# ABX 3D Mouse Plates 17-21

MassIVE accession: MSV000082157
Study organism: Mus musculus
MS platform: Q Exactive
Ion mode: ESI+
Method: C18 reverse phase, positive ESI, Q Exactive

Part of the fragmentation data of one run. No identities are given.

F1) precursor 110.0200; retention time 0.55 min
strong (>30%): 87.0040
medium (5-30%): 69.9343 96.0094 88.0041 77.9989 72.9373 97.0097 67.0545
weak (<5%): 68.9629 90.9478 105.0031 59.9166

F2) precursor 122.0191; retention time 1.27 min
strong (>30%): 122.0191
medium (5-30%): 97.0075 84.9597
weak (<5%): 78.9971 62.9293 104.0085 99.0032 60.9869 116.9662 120.0232 100.0244 80.9459

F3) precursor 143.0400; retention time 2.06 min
strong (>30%): 120.0234 84.9597
medium (5-30%): 97.0075 118.9676 102.0128 78.9971 102.9700
weak (<5%): 120.9647 60.9868

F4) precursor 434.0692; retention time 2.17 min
strong (>30%): 262.0049 243.9947 190.0204 84.9597 234.0106 106.0653 172.0102
medium (5-30%): 215.9995 434.0685 252.0212 389.0474 276.0182 56.9652 301.0166 263.0067
weak (<5%): 334.0858 189.1789 154.0001 263.1869 53.0801

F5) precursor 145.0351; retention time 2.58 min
strong (>30%): 122.0191
medium (5-30%): 121.9660 84.9597 97.0075
weak (<5%): 126.9551 102.9701 103.9551 120.9651 104.0084 62.9294 78.9971

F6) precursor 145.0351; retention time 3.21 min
strong (>30%): 122.0190
medium (5-30%): 121.9659 84.9597 97.0074 62.9293
weak (<5%): 120.9647 103.9553 104.0085 126.9552 145.0350

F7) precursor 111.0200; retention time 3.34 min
strong (>30%): 70.9580 88.0042 88.9684 70.9420 97.0094 69.9342
medium (5-30%): 87.0039 89.0020 88.9523 55.9348
weak (<5%): 98.0072 106.9787 106.9628 68.9628 72.9373 55.0546

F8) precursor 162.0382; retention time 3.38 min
strong (>30%): 116.0328 115.0407 162.0380
medium (5-30%): 114.0371 139.9821 119.9570 121.9569 116.9658 89.0220 84.9595
weak (<5%): 78.9307 140.0301 144.0274 137.9678 80.9452 91.0539 139.9661

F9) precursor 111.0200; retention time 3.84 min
strong (>30%): 70.9580 88.0041 88.9684 97.0094 87.0040 70.9420 69.9342
medium (5-30%): 88.9525 55.9348 89.0019 98.0071
weak (<5%): 68.9628 77.9988

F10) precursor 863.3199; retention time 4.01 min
strong (>30%): 106.0650
medium (5-30%): 174.0582 191.0834 324.1360 333.0889 163.0866 381.1576
weak (<5%): 279.1135 175.0860 201.0657 307.1095 173.0710 251.1173 128.0526

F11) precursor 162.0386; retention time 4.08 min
strong (>30%): 116.0329 115.0406 162.0374
medium (5-30%): 139.9819 121.9566 119.9570 114.0370 140.0305 78.9306 89.0219 84.9598 117.0359
weak (<5%): 139.9677 116.9663 144.0276 137.9675 80.9305 91.0538 133.1016 80.9451 109.8590 60.9528

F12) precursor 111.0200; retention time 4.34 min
strong (>30%): 70.9580 88.0042 87.0040 97.0095 88.9683 70.9420
medium (5-30%): 69.9342 89.0018 88.9522 55.9347 77.9988
weak (<5%): 90.9477 106.9788

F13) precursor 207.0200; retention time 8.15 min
strong (>30%): 115.9639
medium (5-30%): 133.9744 184.0013 165.9909 116.9717
weak (<5%): 156.9902 84.9596

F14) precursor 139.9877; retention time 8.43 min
strong (>30%): 116.9717
medium (5-30%): 57.9352 98.9611
weak (<5%): 139.9876 74.0965 72.9373

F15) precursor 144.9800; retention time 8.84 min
strong (>30%): 121.9660
medium (5-30%): 62.9294 103.9554
weak (<5%): 144.9820

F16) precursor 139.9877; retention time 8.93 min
strong (>30%): 116.9717
medium (5-30%): 57.9352 98.9611
weak (<5%): 72.9372 139.9876 113.9635 74.0965

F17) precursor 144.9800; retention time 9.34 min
strong (>30%): 121.9660
medium (5-30%): 62.9294 103.9554
weak (<5%): 144.9820

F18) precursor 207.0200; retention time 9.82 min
strong (>30%): 115.9638
medium (5-30%): 133.9743 184.0011
weak (<5%): 165.9912 116.9718 98.9663 69.9480

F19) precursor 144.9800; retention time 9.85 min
strong (>30%): 121.9659
medium (5-30%): 62.9294 103.9554
weak (<5%): 144.9821

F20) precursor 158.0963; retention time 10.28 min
strong (>30%): 158.0962 90.9763
medium (5-30%): 102.0912 86.0275 103.9671 143.9469

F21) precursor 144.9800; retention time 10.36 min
strong (>30%): 121.9660
medium (5-30%): 62.9294 103.9554
weak (<5%): 144.9819

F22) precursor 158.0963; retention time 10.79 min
strong (>30%): 158.0961 90.9765
medium (5-30%): 102.0912
weak (<5%): 117.9590 57.0704

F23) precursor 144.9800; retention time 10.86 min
strong (>30%): 121.9660
medium (5-30%): 62.9294 103.9554
weak (<5%): 144.9821

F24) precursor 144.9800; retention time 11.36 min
strong (>30%): 121.9661
medium (5-30%): 62.9294 103.9554
weak (<5%): 144.9826

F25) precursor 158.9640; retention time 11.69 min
strong (>30%): 90.9765
weak (<5%): 117.9597 80.8967
